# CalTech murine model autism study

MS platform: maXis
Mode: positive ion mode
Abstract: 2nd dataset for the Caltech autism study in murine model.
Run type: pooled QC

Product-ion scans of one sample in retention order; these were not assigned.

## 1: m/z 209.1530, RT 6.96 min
125.9865, 20
127.0721, 18
141.0085, 18
179.0596, 17
184.9649, 31
185.9677, 16
186.9349, 14
189.0162, 14
198.0124, 14
209.1530, 100

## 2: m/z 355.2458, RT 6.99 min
128.9565, 9
130.0887, 10
241.0963, 9
267.0205, 9
277.1748, 9
282.0117, 9
290.9935, 9
297.0723, 10
353.6611, 11
355.2436, 100

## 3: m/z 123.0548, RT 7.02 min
80.0512, 5
123.0542, 100

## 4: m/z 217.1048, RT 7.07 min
95.0154, 11
98.9750, 13
118.0300, 10
131.0351, 8
147.0657, 8
148.0058, 8
172.9007, 9
175.9537, 9
185.9844, 9
217.1055, 100

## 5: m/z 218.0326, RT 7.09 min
98.9743, 74
157.9805, 49
158.9880, 63
163.1080, 56
178.0065, 100
178.9779, 58
197.1025, 47
200.9973, 44
204.9801, 56
213.0044, 72

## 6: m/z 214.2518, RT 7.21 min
84.9596, 7
142.0204, 9
149.9386, 7
150.9674, 8
185.0275, 8
186.0044, 8
191.9729, 24
192.0105, 9
204.0927, 13
214.2550, 100

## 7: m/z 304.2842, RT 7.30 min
113.0591, 12
118.0901, 7
132.9854, 7
135.0012, 7
151.0134, 7
192.9728, 8
207.0423, 7
254.9882, 11
299.1510, 7
304.2803, 100

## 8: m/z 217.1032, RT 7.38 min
95.0367, 14
115.9993, 11
116.0193, 15
123.0651, 11
133.9295, 15
158.0170, 13
191.0233, 12
194.0045, 12
202.1085, 12
217.1057, 100

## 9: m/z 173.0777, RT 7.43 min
113.0967, 11
130.0602, 13
131.9274, 9
132.0010, 10
143.9727, 12
149.9777, 8
155.1382, 8
161.0368, 9
167.9858, 12
173.0771, 100

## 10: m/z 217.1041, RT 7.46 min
98.9737, 13
133.9285, 18
142.1213, 9
149.0082, 9
151.9358, 12
176.9510, 8
192.9130, 15
195.0147, 9
203.0280, 9
217.1027, 100

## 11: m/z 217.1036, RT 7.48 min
90.9754, 12
113.0014, 11
128.9880, 11
140.0032, 11
158.0154, 11
174.9502, 20
191.9954, 12
194.9898, 12
214.0989, 11
217.1003, 100

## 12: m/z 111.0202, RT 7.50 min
77.9987, 21
87.0042, 100
88.0023, 24
96.0094, 23
97.0101, 57
98.0131, 23
99.0123, 27
100.0101, 21
108.0252, 12
111.0218, 16

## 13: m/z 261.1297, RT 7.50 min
98.9748, 12
130.0110, 12
140.9380, 12
142.9946, 13
195.0011, 17
197.9825, 13
201.0125, 12
231.0093, 12
247.9587, 14
261.1299, 100

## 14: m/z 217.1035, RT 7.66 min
133.9300, 11
146.0044, 11
147.0614, 10
165.1037, 11
173.9175, 10
174.9515, 22
176.9866, 11
195.0202, 14
210.9183, 21
217.1030, 100

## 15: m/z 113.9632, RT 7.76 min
101.0106, 8
101.9397, 7
108.0044, 10
113.9623, 100

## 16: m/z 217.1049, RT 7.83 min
113.9680, 8
133.9221, 17
135.9256, 10
143.9632, 8
153.9308, 8
169.9503, 8
174.9056, 11
176.0266, 10
194.0013, 9
217.1054, 100

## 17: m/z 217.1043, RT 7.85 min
133.9294, 32
135.9260, 19
151.9400, 35
152.9216, 15
158.0116, 33
174.9571, 19
176.9518, 30
194.9656, 16
212.9895, 28
217.1057, 100

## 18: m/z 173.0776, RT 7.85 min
88.9532, 11
109.1008, 13
112.9572, 12
126.0139, 13
131.9278, 27
133.0820, 11
149.9399, 13
151.9619, 12
166.9723, 10
173.0777, 100

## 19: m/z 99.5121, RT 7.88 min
78.9994, 57
82.9982, 70
87.0039, 100
88.0037, 79
96.0109, 79
97.0087, 45
97.9980, 41

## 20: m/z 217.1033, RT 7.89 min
90.9483, 7
135.9283, 15
174.9554, 12
175.9695, 8
176.9808, 9
181.0301, 7
181.1060, 10
207.0986, 6
210.9190, 7
217.1052, 100

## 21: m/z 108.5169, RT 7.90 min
85.0057, 11
86.0067, 7
97.5152, 42
98.5108, 100
99.5123, 21
100.0269, 10
101.1887, 5
106.5299, 13

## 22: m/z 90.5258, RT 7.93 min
79.0143, 8
82.9937, 11
87.0037, 100
88.0036, 35
88.0245, 20
89.0007, 7
89.0254, 10

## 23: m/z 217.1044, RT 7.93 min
84.0800, 14
112.9845, 10
125.0722, 13
134.9704, 14
151.9416, 15
158.0107, 12
172.0405, 18
174.9613, 30
199.0268, 13
217.1037, 100

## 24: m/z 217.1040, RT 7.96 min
98.9773, 9
133.9300, 15
174.1070, 9
174.9531, 10
176.9945, 14
178.9421, 9
186.0365, 10
194.1351, 8
196.1187, 10
217.1040, 100

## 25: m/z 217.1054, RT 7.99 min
133.9325, 17
151.9416, 31
157.9978, 9
159.0043, 11
161.9977, 10
172.0436, 8
173.9805, 8
210.9304, 9
213.0059, 13
217.1053, 100

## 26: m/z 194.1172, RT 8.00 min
135.0456, 23
136.0429, 14
137.0554, 7
146.9649, 6
146.9966, 7
153.9373, 13
169.9793, 14
178.9840, 7
186.0078, 6
194.1192, 100

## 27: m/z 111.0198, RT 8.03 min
77.9987, 27
87.0036, 100
88.0038, 21
89.0028, 34
96.0089, 53
97.0099, 98
99.0133, 100
100.0132, 52
106.0139, 64
109.0196, 38

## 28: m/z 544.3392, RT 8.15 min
184.0721, 100
235.8958, 20
308.0999, 19
411.0190, 66
420.9968, 21
480.1833, 21
480.7595, 19
489.5002, 25
498.4820, 20
544.3446, 77

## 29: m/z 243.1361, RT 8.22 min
140.0125, 11
173.9531, 8
180.0173, 10
183.0014, 13
185.1086, 9
187.1159, 8
192.8719, 8
198.0485, 8
219.0284, 8
243.1358, 100

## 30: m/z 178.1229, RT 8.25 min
117.9243, 11
119.0505, 8
137.9217, 12
143.0216, 11
153.9223, 9
153.9440, 12
155.0014, 12
161.0291, 9
174.9909, 9
178.1240, 100

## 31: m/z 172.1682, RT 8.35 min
117.0658, 10
122.0236, 11
125.9646, 9
131.9326, 19
142.0484, 10
147.9895, 11
150.0111, 19
154.9628, 15
169.0735, 15
172.1695, 100

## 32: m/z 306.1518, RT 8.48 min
137.1379, 43
184.0713, 66
210.9718, 100
212.2406, 62
235.0051, 42
240.1053, 43
243.9269, 44
267.0693, 46
277.1530, 63
282.9884, 67

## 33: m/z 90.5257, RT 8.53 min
77.9979, 7
82.0114, 10
83.9960, 9
87.0035, 100
88.0041, 18

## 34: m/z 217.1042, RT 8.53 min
126.0313, 6
132.9635, 6
133.9283, 9
134.9687, 5
135.0015, 7
141.0014, 8
174.9534, 9
184.0827, 8
192.9134, 9
217.1064, 100

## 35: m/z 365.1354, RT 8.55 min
255.0675, 12
263.9522, 9
264.9999, 8
273.0049, 7
293.8664, 8
316.9059, 12
324.8007, 8
330.9552, 10
334.9051, 8
365.1369, 100

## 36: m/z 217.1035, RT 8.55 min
128.9944, 11
133.0846, 11
135.9305, 21
169.9549, 12
176.9543, 11
192.1459, 13
193.0205, 16
194.9626, 11
207.0745, 14
217.1067, 100

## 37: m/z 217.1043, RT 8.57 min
81.0330, 14
92.9025, 12
134.9956, 11
135.9284, 22
158.0160, 12
174.9539, 21
176.9525, 20
182.9465, 19
194.1195, 13
217.1039, 100

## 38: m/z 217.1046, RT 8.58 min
97.9829, 11
133.9270, 39
135.9257, 10
146.9935, 12
149.0931, 11
151.9806, 10
158.0111, 12
174.8986, 12
192.9755, 18
217.1069, 100

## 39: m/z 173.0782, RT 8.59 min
100.1115, 11
106.0258, 11
130.9318, 11
131.9306, 19
133.9294, 8
147.9941, 9
149.9603, 9
150.0184, 9
155.9728, 9
173.0771, 100

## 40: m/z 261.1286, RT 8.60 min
121.9664, 13
135.1091, 15
175.1129, 15
177.9523, 13
181.0048, 13
195.0223, 14
213.8542, 14
213.9599, 13
216.8506, 12
261.1306, 100

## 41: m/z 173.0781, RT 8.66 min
126.9702, 14
131.9119, 10
131.9284, 8
132.9179, 12
132.9639, 10
149.9384, 17
164.0836, 9
167.9509, 11
167.9715, 12
173.0774, 100

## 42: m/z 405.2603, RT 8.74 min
163.0745, 16
166.0086, 12
184.0705, 13
247.0668, 10
286.8809, 8
331.2302, 11
344.8947, 8
354.9501, 14
373.4526, 10
405.2606, 100

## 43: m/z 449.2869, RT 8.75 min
123.0517, 8
195.1210, 8
232.9210, 8
364.8969, 9
372.9540, 10
397.0722, 17
402.1194, 9
423.1748, 9
435.0977, 8
449.2904, 100

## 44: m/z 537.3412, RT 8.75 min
155.0416, 7
224.9451, 7
361.3778, 7
386.7059, 7
389.0078, 7
397.2885, 11
425.3645, 7
428.8655, 7
513.1072, 9
537.3391, 100

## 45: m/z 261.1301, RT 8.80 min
131.0021, 9
155.9738, 10
177.0039, 12
189.0919, 9
193.1517, 11
214.9111, 10
218.9819, 11
236.9289, 14
256.9728, 9
261.1320, 100

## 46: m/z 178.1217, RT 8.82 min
94.8989, 9
98.9733, 8
118.9640, 8
119.0506, 35
130.9802, 11
135.9244, 14
135.9665, 8
137.9196, 12
159.0094, 8
178.1247, 100

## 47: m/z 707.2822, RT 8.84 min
184.0725, 100
365.1351, 67
366.1397, 15
367.1396, 8
367.9706, 9
485.3927, 13
637.4008, 9
674.7192, 9
703.5878, 21
704.5901, 11

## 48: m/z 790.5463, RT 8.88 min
163.1503, 17
184.0710, 59
196.0247, 21
247.2494, 18
265.2598, 30
649.5151, 100
650.5245, 90
707.9965, 17
787.6517, 17
788.5153, 20

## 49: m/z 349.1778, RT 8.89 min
137.0468, 7
140.8996, 11
220.8718, 11
224.9570, 17
252.1425, 9
290.1769, 13
302.8549, 11
333.2968, 8
347.2126, 8
349.1812, 100

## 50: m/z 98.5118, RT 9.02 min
86.0068, 67
87.0056, 75
88.0026, 70
88.0196, 80
92.9897, 100
93.0996, 45

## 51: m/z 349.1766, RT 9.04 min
85.1031, 8
89.0490, 8
136.0617, 8
171.0050, 7
176.9096, 9
237.9262, 11
264.2696, 8
285.9431, 8
304.9062, 11
349.1766, 100

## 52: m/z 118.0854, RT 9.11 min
74.9321, 6
118.0845, 100

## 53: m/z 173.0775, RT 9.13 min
116.9760, 9
130.0592, 8
131.9258, 17
132.9634, 7
133.9241, 12
149.9379, 17
152.0432, 14
154.9702, 7
162.0653, 10
173.0785, 100

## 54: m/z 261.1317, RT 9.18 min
99.1281, 13
118.9216, 16
154.9416, 34
164.9109, 11
179.9297, 12
200.9788, 11
221.9844, 13
234.9227, 16
241.0422, 11
261.1318, 100

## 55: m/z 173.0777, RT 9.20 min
125.9682, 12
130.0615, 12
130.9632, 10
131.0789, 10
131.9538, 10
132.0054, 11
149.9383, 17
150.9444, 14
163.9738, 11
173.0782, 100

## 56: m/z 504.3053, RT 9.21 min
86.0983, 9
341.3034, 12
374.1635, 9
448.2146, 11
461.2746, 34
463.0607, 9
475.0232, 9
485.2412, 9
502.2125, 13
504.3105, 100

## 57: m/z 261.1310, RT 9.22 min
133.0278, 12
161.9935, 13
187.9861, 14
214.9888, 10
220.9738, 10
222.0966, 10
223.9581, 17
235.8923, 11
236.9281, 14
261.1275, 100

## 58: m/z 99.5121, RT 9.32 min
78.9985, 21
87.0027, 100
88.0045, 58
89.0032, 28
93.0028, 35
96.0068, 42
97.0114, 77

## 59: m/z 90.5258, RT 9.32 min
77.9983, 7
79.0155, 3
87.0042, 100
87.1167, 9
88.0041, 21
88.0220, 10

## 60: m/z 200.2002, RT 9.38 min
98.9724, 33
118.9396, 8
131.9908, 11
145.9438, 8
157.9716, 14
158.9419, 8
159.9690, 15
175.9836, 27
198.0169, 10
200.2029, 100
